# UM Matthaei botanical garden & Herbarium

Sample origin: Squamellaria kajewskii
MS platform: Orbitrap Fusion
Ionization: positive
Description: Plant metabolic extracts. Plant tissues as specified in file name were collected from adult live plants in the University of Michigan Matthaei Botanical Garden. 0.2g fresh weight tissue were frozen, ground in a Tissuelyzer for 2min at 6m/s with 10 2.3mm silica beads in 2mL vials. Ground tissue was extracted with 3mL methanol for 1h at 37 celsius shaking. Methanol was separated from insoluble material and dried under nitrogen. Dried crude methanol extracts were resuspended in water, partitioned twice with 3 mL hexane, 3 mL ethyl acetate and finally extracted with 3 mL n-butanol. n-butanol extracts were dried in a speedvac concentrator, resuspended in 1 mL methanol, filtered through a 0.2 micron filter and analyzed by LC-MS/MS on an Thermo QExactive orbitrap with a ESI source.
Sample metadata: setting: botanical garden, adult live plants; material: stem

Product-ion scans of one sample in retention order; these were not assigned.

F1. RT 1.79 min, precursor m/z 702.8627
90.9771 10
158.9640 19
226.9513 100
294.9382 5
362.9261 15
430.9132 3

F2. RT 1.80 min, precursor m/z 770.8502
90.9771 12
158.9641 18
226.9514 100
294.9388 6
362.9261 26
430.9132 11

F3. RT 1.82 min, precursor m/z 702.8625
90.9771 9
158.9640 18
226.9513 100
294.9372 6
362.9255 15
430.9137 4

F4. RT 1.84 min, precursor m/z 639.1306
133.0608 4
149.8062 4
177.0245 65
331.0597 100
331.9303 4
353.0426 15
353.7872 4
485.0957 63
507.0758 9
515.4689 5

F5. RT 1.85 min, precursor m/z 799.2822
87.0556 14
127.0395 3
133.0608 100
145.0493 5
163.0599 16
325.1135 5
337.7510 6
337.7892 5
476.5663 3
588.9456 3
665.0295 4
678.3395 4
698.2109 5
756.0466 4

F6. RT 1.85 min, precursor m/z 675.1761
218.2250 6
261.0277 9
321.0512 28
330.0041 5
345.0503 6
363.0603 11
393.0795 26
404.8129 6
405.0707 6
423.0805 100
423.4632 5
463.8301 6
513.1251 11
675.1769 12

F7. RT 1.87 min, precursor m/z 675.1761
52.9697 6
67.9815 6
177.9293 8
261.0298 14
321.0499 20
363.0601 12
393.0811 20
405.0740 8
423.0806 100
470.6691 7
513.1273 10
565.4046 8
675.1819 9

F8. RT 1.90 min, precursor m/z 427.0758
158.9962 7
170.9963 12
189.0073 11
201.0062 11
219.0172 9
243.0177 15
261.0278 100
265.0229 16
279.0388 48
291.0384 15
321.0504 35
337.7216 10
337.7584 9
427.0739 12

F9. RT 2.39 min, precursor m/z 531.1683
65.9143 4
241.8201 5
337.7036 6
337.7415 14
347.0933 15
531.1678 100

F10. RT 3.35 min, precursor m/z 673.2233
98.8529 5
130.9041 5
139.0392 26
146.0603 5
181.0499 7
188.0704 100
205.0973 44
216.0867 5
307.9774 6
322.8516 6
469.1160 40

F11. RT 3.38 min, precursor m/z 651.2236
168.1374 5
187.9543 5
188.0712 10
204.8038 5
261.0548 46
279.0653 21
316.0610 7
402.1104 14
430.1073 18
447.1339 100
448.1134 6

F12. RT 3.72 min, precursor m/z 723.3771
82.8753 7
337.6512 14
368.1913 7
373.1830 100
